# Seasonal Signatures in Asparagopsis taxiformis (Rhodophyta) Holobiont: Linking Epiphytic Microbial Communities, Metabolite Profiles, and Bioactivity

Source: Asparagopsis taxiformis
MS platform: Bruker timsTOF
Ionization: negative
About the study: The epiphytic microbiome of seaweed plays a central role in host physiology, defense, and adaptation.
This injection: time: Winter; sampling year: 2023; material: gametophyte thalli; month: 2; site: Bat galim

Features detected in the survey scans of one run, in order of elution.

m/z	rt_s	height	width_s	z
304.6809	41	2.2e3	42	-
450.6708	42	3.0e3	16	-
198.8408	42	1.5e3	8	-
524.6029	43	3.1e3	18	-
217.8877	46	2.0e3	8	-
302.6833	46	1.7e3	34	-
153.9162	48	2.8e3	14	-
355.8294	48	2.1e3	15	-
164.9395	49	1.4e3	32	-
144.9690	50	2.2e3	64	-
369.8445	50	1.9e3	13	-
230.8491	50	1.7e3	14	-
248.7562	50	1.3e3	16	-
256.8461	53	2.9e3	41	-
254.7500	53	1.3e3	14	-
299.8589	55	1.6e3	17	-
290.8671	55	1.4e3	14	-
718.3156	57	1.4e3	7	-
306.6790	58	1.7e3	33	-
232.9296	58	1.6e3	17	-
238.9078	58	1.3e3	11	-
249.8852	61	1.2e3	17	-
382.8181	63	2.4e3	56	-
229.8887	63	1.8e3	34	-
244.8471	66	2.5e3	58	-
255.2333	71	1.3e3	9	-
232.9296	71	1.2e3	6	-
450.6865	73	1.3e3	33	-
242.8492	74	4.2e3	49	-
326.7528	74	1.2e3	7	-
240.8510	76	2.4e3	47	-
332.8449	76	1.4e3	23	-
340.9127	78	1.2e3	11	-
352.8409	79	1.4e3	16	-
121.0297	83	4.4e3	51	-
298.9019	83	2.0e3	80	-
282.8711	83	1.5e3	60	-
347.7430	84	1.4e3	27	-
270.8267	84	1.4e3	5	-
349.7405	86	1.8e3	34	-
332.8451	87	1.3e3	12	-
116.9287	90	1.5e3	15	-
256.8911	91	3.4e3	82	-
524.6026	91	1.6e3	44	-
340.9124	92	1.4e3	22	-
144.9686	100	1.7e3	15	-
450.6707	100	1.4e3	22	-
264.9262	100	1.1e3	6	-
219.9076	101	1.8e3	45	-
442.6780	101	1.6e3	27	-
266.8297	102	1.2e3	7	-
302.6831	103	1.5e3	37	-
116.9508	104	2.1e3	116	-
252.8932	105	1.5e3	29	-
148.9247	107	1.4e3	5	-
530.5963	108	1.7e3	43	-
322.8631	109	3.0e3	118	-
290.7670	109	1.3e3	17	-
235.9053	119	1.4e3	15	-
428.8276	120	1.4e3	17	-
198.9540	120	1.4e3	46	-
144.9681	121	1.4e3	7	-
408.7584	122	1.3e3	16	-
285.8795	122	1.3e3	8	-
252.8937	124	1.5e3	14	-
388.8351	130	2.0e3	119	-
235.9058	130	1.6e3	20	-
228.8337	130	1.1e3	17	-
306.6789	132	1.6e3	115	-
176.9364	134	1.4e3	53	-
156.9434	139	2.4e3	183	-
142.9175	139	1.4e3	7	-
228.8333	142	1.3e3	6	-
121.0296	145	1.5e3	7	-
428.8271	145	1.3e3	55	-
302.6834	149	1.6e3	75	-
235.9053	151	1.7e3	9	-
264.9263	151	1.7e3	101	-
304.6810	153	2.4e3	164	-
268.8461	153	1.4e3	14	-
255.2337	153	1.2e3	9	-
198.9539	155	1.4e3	13	-
132.9822	156	1.2e3	9	-
140.9191	157	1.4e3	6	-
228.8335	165	1.6e3	9	-
206.9504	174	1.4e3	13	-
255.2341	179	1.1e3	8	-
228.8337	183	1.3e3	12	-
294.9053	188	1.3e3	10	-
116.9508	190	1.7e3	49	-
176.9363	190	1.6e3	40	-
140.9196	191	1.4e3	10	-
132.9825	196	1.2e3	14	-
255.2337	201	1.2e3	10	-
120.9100	203	1.2e3	5	-
246.9269	215	3.6e3	35	-
264.9263	216	1.4e3	10	-
222.9154	218	4.8e3	205	-
444.6759	218	1.2e3	7	-
252.7520	220	1.6e3	51	-
328.8800	221	3.0e3	162	-
288.8878	221	2.0e3	146	-
250.8133	222	1.4e3	17	-
248.8151	225	1.6e3	36	-
250.7541	225	1.6e3	48	-
306.6792	226	1.2e3	11	-
394.8516	229	2.3e3	134	-
376.8659	229	1.6e3	14	-
276.8187	230	3.6e3	28	-
164.8994	233	1.3e3	8	-
272.8234	234	3.4e3	31	-
334.8970	238	1.9e3	109	-
344.7818	239	1.1e3	8	-
400.8687	240	1.4e3	9	-
372.6910	240	1.2e3	7	-
224.8778	246	3.9e3	52	-
201.0258	246	1.8e3	26	-
376.6869	247	1.4e3	20	-
278.8076	248	1.4e3	14	-
222.8808	249	2.3e3	50	-
416.7496	249	1.2e3	25	-
276.8102	250	2.0e3	17	-
374.6888	250	2.0e3	53	-
400.8688	252	1.2e3	15	-
312.8202	253	1.4e3	11	-
372.6906	253	1.3e3	12	-
226.8745	254	1.9e3	112	-
162.9014	254	1.5e3	29	-
412.7535	254	1.5e3	24	-
480.6794	254	1.3e3	12	-
414.7515	256	2.7e3	43	-
528.6663	257	2.8e3	37	-
420.1883	257	2.5e3	6	-
524.6697	257	1.3e3	15	-
530.6643	258	1.4e3	9	-
304.6806	258	1.2e3	15	-
194.8456	260	1.8e3	12	-
526.6679	261	2.9e3	36	-
310.7758	261	2.1e3	57	-
164.8994	261	1.5e3	44	-
276.8007	263	2.9e3	27	-
352.7861	263	1.7e3	32	-
246.9273	263	1.3e3	9	-
210.8878	264	1.5e3	27	-
334.8421	265	2.3e3	28	-
568.5757	265	1.5e3	11	-
354.7840	266	2.0e3	41	-
598.5645	266	1.9e3	11	-
318.7930	266	1.8e3	11	-
810.4384	267	3.7e3	18	-
316.7953	267	3.4e3	14	-
196.8433	267	3.0e3	23	-
314.7978	267	2.1e3	9	-
600.5626	267	2.1e3	6	-
198.8414	267	1.4e3	16	-
316.8319	269	4.0e3	39	-
332.8407	269	1.8e3	61	-
802.4461	270	4.1e3	20	-
442.6603	270	3.9e3	26	-
314.8339	270	2.8e3	30	-
312.7735	270	2.3e3	46	-
271.1192	270	1.7e3	15	-
508.5899	271	3.0e3	12	-
510.5877	271	2.8e3	12	-
318.8297	271	2.6e3	32	-
512.5858	271	1.5e3	8	-
336.8396	271	1.4e3	18	-
338.7704	272	4.2e3	34	-
762.4522	272	2.7e3	21	-
440.6620	272	1.6e3	18	-
382.7791	272	1.4e3	8	-
424.6902	274	4.4e3	27	-
446.6557	274	4.4e3	26	-
758.4568	274	4.3e3	30	-
760.4539	274	4.2e3	28	-
438.7309	274	3.5e3	14	-
470.6771	274	3.0e3	32	-
756.4581	274	2.7e3	31	-
402.7650	274	2.6e3	16	-
400.6682	274	2.5e3	11	-
404.7634	274	2.4e3	10	-
342.7664	274	2.0e3	26	-
548.6000	274	2.0e3	23	-
436.7079	274	1.7e3	5	-
160.9224	274	1.3e3	17	-
442.7269	274	1.3e3	6	-
340.7681	275	4.9e3	33	-
562.6005	275	4.7e3	10	-
564.5983	275	4.3e3	12	-
440.7289	275	3.7e3	12	-
550.5995	275	3.2e3	33	-
560.6030	275	2.7e3	19	-
484.6882	275	2.5e3	17	-
566.5976	275	2.3e3	31	-
482.6765	275	2.3e3	13	-
103.0038	275	2.2e3	46	-
486.6874	275	2.0e3	22	-
398.6702	275	1.8e3	8	-
402.6666	275	1.6e3	6	-
480.6770	275	1.5e3	12	-
